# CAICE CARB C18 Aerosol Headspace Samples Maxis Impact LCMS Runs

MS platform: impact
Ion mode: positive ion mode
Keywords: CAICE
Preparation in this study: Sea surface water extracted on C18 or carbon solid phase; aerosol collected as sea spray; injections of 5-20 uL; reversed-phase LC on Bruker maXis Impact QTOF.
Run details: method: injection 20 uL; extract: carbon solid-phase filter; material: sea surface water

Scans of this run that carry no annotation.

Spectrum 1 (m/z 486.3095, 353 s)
Mass      Relative
-------------------
486.308   999
429.944   61
417.050   75
415.375   87
413.141   63
405.133   87
401.865   70
380.895   68
368.105   60
357.846   75
356.985   61
356.827   73
356.174   61
353.821   58
339.003   66
331.926   58
323.117   101
307.668   73
298.186   77
290.963   58
279.875   66
273.120   65
251.016   70
240.148   128
227.166   68
219.172   89
212.162   75
209.125   102
184.894   82
164.114   58
157.086   73
134.998   68
134.064   58
112.998   70
108.083   89
104.992   60

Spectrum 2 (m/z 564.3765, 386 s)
Mass      Relative
-------------------
564.376   316
548.371   158
547.366   389
546.367   999
487.795   108
483.147   90
468.882   94
448.298   145
433.357   99
432.263   384
431.133   94
420.962   116
389.242   94
379.864   110
374.273   99
362.283   90
345.992   92
330.971   94
327.212   151
325.090   90
320.990   108
318.214   101
310.303   110
292.986   125
290.239   114
269.001   88
254.989   193
254.894   88
241.150   167
240.152   437
239.135   92
186.991   101
185.925   114
155.081   125
152.868   105
104.988   108

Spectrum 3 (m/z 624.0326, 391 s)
Mass      Relative
-------------------
624.034   34
622.028   999
558.017   36
540.006   195
477.988   58
455.985   41
393.972   39

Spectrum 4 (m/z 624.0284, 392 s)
Mass      Relative
-------------------
622.029   999
558.016   69
540.007   143
477.991   57
413.977   32
393.970   37

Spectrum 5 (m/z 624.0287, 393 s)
Mass      Relative
-------------------
622.030   999
558.017   41
540.008   155
477.988   52
476.000   30
455.992   31
415.975   31
393.975   51
331.954   30

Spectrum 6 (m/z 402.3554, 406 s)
Mass      Relative
-------------------
402.356   70
390.246   79
382.916   58
359.231   65
358.342   52
329.240   73
286.309   63
285.268   59
284.265   426
283.264   999
283.201   47
277.001   42
273.156   68
263.140   52
257.819   35
251.167   68
217.091   68
213.142   68
203.173   63
191.102   37
187.006   73
184.894   140
175.152   82
161.061   45
154.186   82
154.124   65
153.057   103
133.085   87
123.115   66
109.098   54
106.001   84
102.088   96
95.090    108

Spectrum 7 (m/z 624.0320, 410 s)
Mass      Relative
-------------------
622.030   999
558.017   55
540.006   134
477.988   44
475.992   48
455.986   33
415.968   31

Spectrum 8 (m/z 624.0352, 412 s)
Mass      Relative
-------------------
624.030   53
622.029   999
558.018   42
541.006   33
540.006   164
477.990   36
475.992   35
455.984   50
415.972   31
413.978   42
393.972   32

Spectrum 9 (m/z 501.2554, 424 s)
Mass      Relative
-------------------
501.255   999
459.269   58
442.917   68
405.901   51
403.098   60
393.009   72
369.265   77
362.847   58
358.813   51
342.236   53
337.967   54
317.197   75
302.877   84
296.964   53
281.104   103
278.234   68
275.201   75
271.184   54
269.006   100
262.979   84
257.953   88
255.999   63
254.995   67
253.948   68
224.876   51
223.074   119
217.140   79
215.182   82
206.877   116
193.133   67
189.067   51
187.009   82
186.161   140
184.896   77
159.079   63
128.953   72

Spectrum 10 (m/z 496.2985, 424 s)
Mass      Relative
-------------------
494.387   64
493.366   59
472.212   80
437.855   71
416.839   57
367.148   113
349.150   61
342.869   60
311.903   57
307.127   150
293.289   69
273.856   60
262.981   79
255.170   67
243.090   73
241.966   74
220.187   91
220.113   63
219.173   59
219.100   111
206.126   64
205.128   63
202.092   63
201.089   999
186.990   59
177.080   60
163.113   129
160.077   61
159.077   329
150.080   83
142.073   63
141.069   261
141.018   70
120.931   61
107.047   80
104.998   76

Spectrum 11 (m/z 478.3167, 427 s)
Mass      Relative
-------------------
478.323   999
475.415   78
475.289   118
450.279   91
449.281   108
436.886   169
436.276   175
434.263   135
408.252   142
403.237   152
403.162   108
394.343   152
390.199   105
372.927   169
357.868   78
353.256   135
335.898   101
334.918   152
330.211   149
329.244   128
329.182   128
321.154   138
316.782   122
313.901   132
297.252   78
281.020   145
276.912   125
271.129   122
266.898   155
250.943   145
231.932   118
227.922   145
225.029   179
186.995   135
184.897   159
109.105   118

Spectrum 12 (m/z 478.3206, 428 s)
Mass      Relative
-------------------
478.321   999
476.247   112
471.045   126
463.307   84
459.708   100
450.275   149
449.204   105
442.260   84
439.217   77
437.460   95
434.261   326
420.297   77
398.127   98
379.143   84
357.022   91
349.949   100
337.883   77
329.186   84
323.152   75
317.228   77
296.892   98
280.917   84
262.982   107
262.953   95
259.130   109
250.912   105
233.194   75
231.993   88
228.983   135
226.885   75
223.162   77
205.926   109
115.962   107
110.066   91
104.996   109
99.041    109

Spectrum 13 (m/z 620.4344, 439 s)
Mass      Relative
-------------------
558.011   526
541.005   153
540.004   999
538.003   95
477.989   676
475.988   322
457.987   115
455.989   216
415.972   155
413.975   245
411.975   101
393.969   166
373.958   111
354.935   71
353.953   79
352.947   138
351.959   178
349.977   89
333.948   99
331.957   250
321.978   71
316.945   78
311.954   109
304.968   73
289.944   125
287.948   179
274.929   92
272.940   73
271.931   95
252.929   80
248.982   82
228.981   80
214.992   83
208.959   78
204.978   126
125.990   80

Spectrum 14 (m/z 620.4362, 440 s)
Mass      Relative
-------------------
558.017   386
542.019   112
541.011   123
540.007   999
538.996   81
478.986   71
477.992   351
476.001   237
457.992   95
455.991   182
415.974   144
413.985   135
395.979   88
395.954   72
393.969   398
375.948   73
371.959   80
352.967   135
352.942   85
333.964   96
333.940   201
331.959   215
329.962   130
309.954   113
304.970   86
290.007   77
289.943   154
288.942   72
274.940   101
270.981   76
269.933   87
248.972   93
245.932   81
208.960   87
173.974   72
125.990   111

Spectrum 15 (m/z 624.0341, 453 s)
Mass      Relative
-------------------
624.034   46
622.030   999
558.013   44
540.007   126
413.980   45

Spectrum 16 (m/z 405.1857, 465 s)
Mass      Relative
-------------------
299.060   308
290.109   222
289.105   230
285.014   292
284.985   118
282.057   241
281.055   121
278.885   118
273.232   126
265.028   115
260.191   166
257.046   137
257.012   145
244.062   123
241.215   190
233.156   131
227.023   324
226.048   145
225.044   999
223.065   477
209.032   179
208.038   118
207.031   361
206.172   115
186.994   115
185.091   129
178.130   129
177.141   201
169.200   129
167.059   126
149.047   150
139.006   121
129.010   123
119.044   142
104.986   118
69.890    123

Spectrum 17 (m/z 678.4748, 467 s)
Mass      Relative
-------------------
664.459   290
663.451   325
662.493   117
662.443   81
608.390   279
607.392   646
579.906   94
552.328   420
551.329   784
496.275   353
495.265   999
487.347   79
487.286   81
440.206   139
439.207   374
397.945   88
383.161   81
349.882   88
317.987   83
307.088   79
292.265   90
290.259   101
271.981   83
268.991   148
266.900   95
264.956   83
256.168   81
254.984   88
247.208   109
246.225   83
228.983   86
177.022   81
173.138   83
153.841   85
149.095   92
147.075   85

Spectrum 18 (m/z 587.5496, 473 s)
Mass      Relative
-------------------
587.543   999
586.033   87
528.186   136
507.131   89
505.574   83
467.810   116
463.228   110
443.202   80
440.268   80
422.857   85
382.030   121
379.198   78
371.845   85
362.923   96
346.254   89
345.236   217
344.985   165
344.868   92
332.148   80
325.233   125
325.086   107
291.235   96
285.001   74
274.914   123
269.935   78
266.886   92
262.988   192
247.203   98
244.966   132
201.115   98
185.885   94
184.892   123
177.035   76
133.115   127
129.986   89
121.075   98

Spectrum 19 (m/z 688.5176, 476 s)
Mass      Relative
-------------------
686.547   160
686.431   527
685.436   999
672.517   177
672.468   194
671.508   270
663.805   153
591.078   187
566.992   177
556.970   180
539.411   160
538.740   198
532.917   156
486.902   177
482.779   156
473.137   212
437.173   153
423.023   177
420.880   160
417.265   201
361.039   160
350.984   160
323.163   173
306.981   184
301.283   250
290.947   156
221.140   260
219.123   149
213.217   257
211.999   156
186.993   250
185.893   156
177.116   288
169.195   191
133.088   628
111.121   170

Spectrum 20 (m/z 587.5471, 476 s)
Mass      Relative
-------------------
587.546   999
586.023   110
580.121   136
572.826   102
558.055   139
554.069   131
502.779   115
466.190   136
449.137   120
442.930   149
426.857   102
420.978   120
388.728   107
360.839   125
357.004   92
349.986   123
344.981   277
343.134   115
342.865   99
340.931   105
332.079   115
331.941   120
321.069   92
311.299   105
272.118   141
262.982   173
260.967   115
256.967   94
247.206   149
244.957   99
244.173   115
221.141   94
188.005   110
182.949   146
161.013   115
104.988   136

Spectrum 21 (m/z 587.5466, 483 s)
Mass      Relative
-------------------
587.548   999
586.039   111
585.532   125
585.349   106
506.044   108
505.047   154
425.126   173
411.001   103
362.919   152
345.131   125
344.977   106
344.240   111
344.170   125
344.135   206
343.137   290
314.250   141
310.363   119
304.964   103
280.961   133
273.906   114
263.024   103
262.986   336
254.986   135
244.941   108
241.224   141
233.167   133
231.080   127
228.962   119
220.981   103
186.995   125
184.094   133
175.043   111
165.928   106
162.939   103
161.064   138
146.990   106

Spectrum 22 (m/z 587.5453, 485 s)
Mass      Relative
-------------------
587.551   999
575.280   83
558.017   103
476.000   145
444.882   95
424.884   105
409.000   100
377.994   118
362.775   115
361.232   110
360.748   100
345.256   115
345.134   95
344.985   108
344.133   83
343.148   115
340.950   95
340.777   110
338.959   86
323.882   108
311.296   91
304.978   81
280.944   135
273.179   100
266.889   93
265.863   100
262.984   213
262.042   122
254.976   86
198.991   98
186.131   88
184.888   135
165.168   113
129.881   132
129.064   100
105.000   81

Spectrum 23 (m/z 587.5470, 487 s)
Mass      Relative
-------------------
587.548   999
584.825   105
558.027   89
548.882   77
459.875   73
447.264   71
436.932   119
436.775   83
425.131   85
416.872   73
346.006   73
344.884   81
344.126   79
343.907   93
343.216   79
343.133   212
340.866   73
306.943   103
285.223   75
284.854   89
283.148   95
266.935   79
266.897   71
262.983   182
254.986   89
219.205   77
213.830   75
208.959   107
201.120   91
200.954   91
187.006   87
184.881   135
161.023   103
128.954   79
122.980   79
104.986   103

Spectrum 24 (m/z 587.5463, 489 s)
Mass      Relative
-------------------
587.550   999
585.351   80
584.431   70
571.419   82
558.046   66
546.927   84
449.875   70
445.331   93
425.154   93
422.931   91
420.962   70
418.880   88
344.981   145
344.142   80
343.233   68
343.218   95
343.138   134
305.016   104
301.374   77
293.258   90
291.239   68
269.002   112
262.979   82
260.974   68
260.881   101
258.881   64
255.987   71
245.879   88
233.188   106
228.989   75
222.889   86
191.903   82
187.020   64
184.895   146
128.949   75
104.990   97

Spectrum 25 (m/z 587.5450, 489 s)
Mass      Relative
-------------------
587.548   999
585.374   73
565.933   62
545.886   64
531.097   86
529.887   66
485.786   72
476.830   72
476.005   90
462.254   72
448.847   68
430.968   73
430.898   70
393.972   81
375.008   66
374.874   64
345.142   116
344.985   66
343.216   57
343.141   84
342.869   66
338.981   72
331.938   64
331.029   75
316.939   68
316.684   90
264.927   79
263.857   61
262.982   163
255.246   119
240.913   64
187.001   64
184.894   72
180.973   72
179.041   55
104.992   97

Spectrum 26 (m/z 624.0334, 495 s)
Mass      Relative
-------------------
622.028   999
558.017   62
541.001   46
540.005   136
477.997   49
475.995   40
455.985   32
415.973   64
413.976   43

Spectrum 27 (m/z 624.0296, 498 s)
Mass      Relative
-------------------
624.030   47
622.028   999
558.018   70
540.004   159
477.992   78
475.995   31
455.988   44
228.983   36

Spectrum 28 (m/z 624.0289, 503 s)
Mass      Relative
-------------------
622.151   36
622.029   999
558.024   41
541.003   49
540.004   157
478.012   37
477.983   49
475.997   38
475.991   53
455.994   46
415.982   56
413.982   35
393.965   60
352.945   34
228.984   31

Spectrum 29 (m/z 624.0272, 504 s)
Mass      Relative
-------------------
622.154   46
622.028   999
558.017   77
540.009   131
477.989   56
475.998   36
455.985   45
413.978   36
393.977   42
291.943   35
228.985   39

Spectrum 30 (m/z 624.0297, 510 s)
Mass      Relative
-------------------
624.033   30
622.030   999
558.012   85
540.007   127
477.988   40
475.989   48
455.987   65
393.975   30
333.958   42

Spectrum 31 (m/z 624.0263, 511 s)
Mass      Relative
-------------------
624.034   67
622.124   40
622.029   999
558.015   47
541.009   31
540.005   178
477.989   78
475.994   42
457.990   33
455.990   78
331.952   35
228.989   42

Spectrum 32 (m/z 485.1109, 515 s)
Mass      Relative
-------------------
485.112   999
451.369   89
359.088   96
357.066   158
349.380   106
340.323   160
302.867   100
302.064   89
301.057   300
300.094   100
300.062   145
287.902   94
286.861   87
284.080   113
283.046   198
281.051   83
267.731   132
266.899   89
241.997   85
228.041   119
227.037   228
226.070   111
226.046   228
225.057   190
224.064   145
223.066   168
210.035   183
209.062   83
209.027   138
187.006   83
184.895   92
177.106   96
149.062   90
119.959   85
104.998   83
102.092   124

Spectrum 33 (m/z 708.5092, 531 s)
Mass      Relative
-------------------
665.457   67
664.460   410
663.454   737
610.407   40
609.391   115
608.484   41
608.396   258
607.389   799
559.725   42
553.342   115
552.332   246
551.615   46
551.328   822
497.288   74
497.254   89
496.273   340
495.267   999
487.760   42
440.256   43
440.206   112
439.203   320
430.885   40
398.405   44
392.993   62
378.326   59
268.927   40
229.984   45
228.980   72
219.094   50
211.988   42
188.967   40
186.990   42
151.994   51
147.128   48
135.102   44
124.116   46

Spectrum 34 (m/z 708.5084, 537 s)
Mass      Relative
-------------------
708.507   65
666.474   49
665.458   144
664.459   528
663.567   50
663.453   979
610.432   72
610.380   46
609.400   123
608.508   66
608.394   489
607.900   55
607.390   999
554.346   50
553.341   67
552.337   406
551.328   917
497.271   87
496.271   373
495.457   52
495.267   993
493.232   43
461.330   51
443.805   54
440.201   58
439.205   331
439.158   60
431.219   44
399.310   43
383.137   75
370.964   47
324.993   44
269.005   58
228.983   165
188.016   50
104.995   86

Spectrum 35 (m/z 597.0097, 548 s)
Mass      Relative
-------------------
566.574   233
562.560   152
371.156   148
351.008   215
348.889   174
345.973   170
340.381   181
327.327   155
310.861   163
310.311   300
309.329   400
309.272   155
300.305   163
284.280   192
283.289   215
282.281   344
281.296   300
280.961   144
275.927   144
269.000   696
267.904   163
266.922   189
266.891   248
253.980   170
244.954   166
240.879   152
240.064   200
230.895   163
186.996   999
184.892   566
179.028   166
142.961   192
119.090   159
104.995   448
97.100    174
70.967    144

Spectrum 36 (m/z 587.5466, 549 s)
Mass      Relative
-------------------
587.548   999
585.536   37
558.018   29
539.535   25
527.780   28
490.817   28
426.858   25
422.330   25
404.169   29
377.890   26
371.187   34
344.991   28
329.215   25
300.312   25
295.332   29
280.987   26
270.020   25
262.135   25
254.983   25
249.871   31
229.059   25
229.026   34
221.940   25
211.971   30
204.966   25
203.031   29
186.990   29
184.894   26
177.107   29
177.088   25
173.874   24
164.930   35
159.080   48
149.054   28
134.089   26
104.992   30

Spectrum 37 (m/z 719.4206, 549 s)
Mass      Relative
-------------------
719.427   999
703.772   34
703.609   36
699.527   34
656.596   37
581.143   37
554.993   36
530.230   34
496.433   38
476.179   34
475.190   37
469.330   34
441.247   49
432.116   35
398.294   34
392.999   47
370.193   44
369.205   36
367.369   37
365.222   35
364.197   34
322.951   36
309.968   35
308.127   72
301.174   43
288.223   34
269.003   65
266.983   33
254.997   36
250.006   36
228.985   109
225.996   34
187.003   73
184.888   34
159.076   36
147.003   40

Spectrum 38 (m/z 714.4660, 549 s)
Mass      Relative
-------------------
666.434   141
665.452   212
610.401   303
553.351   144
530.282   201
497.273   139
475.189   328
474.188   453
473.191   699
455.174   314
441.228   221
440.235   141
386.958   139
371.167   147
365.211   144
364.185   221
363.190   232
349.901   136
326.041   159
325.134   481
308.150   249
307.185   190
307.132   999
285.946   144
269.006   187
220.185   195
186.996   388
177.114   136
177.088   136
159.078   806
158.090   164
149.061   144
141.063   272
107.054   175
79.951    139
79.057    178

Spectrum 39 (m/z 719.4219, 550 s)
Mass      Relative
-------------------
719.419   999
701.743   107
692.733   110
671.461   102
669.808   105
590.577   105
586.312   137
557.051   137
532.069   118
501.879   142
495.277   124
488.868   102
486.777   132
475.992   113
475.199   99
467.828   113
442.219   134
441.245   150
392.994   166
390.892   140
376.975   140
364.938   102
331.101   102
327.176   158
321.985   118
308.884   110
307.139   105
304.992   107
293.984   121
284.270   142
269.000   226
255.987   132
254.982   107
228.985   236
172.979   99
128.951   99

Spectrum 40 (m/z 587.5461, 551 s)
Mass      Relative
-------------------
587.549   999
584.302   21
580.525   23
529.335   21
528.937   24
518.457   21
422.281   24
393.965   24
391.399   24
375.259   22
367.800   22
362.962   20
348.876   22
342.873   21
340.998   19
301.975   28
294.868   23
289.921   22
285.274   20
271.978   24
269.007   27
268.987   26
258.900   25
242.982   25
228.981   37
224.978   22
205.108   27
190.967   21
188.964   22
186.987   20
184.894   19
158.971   32
132.984   27
129.995   33
128.954   22
104.994   29
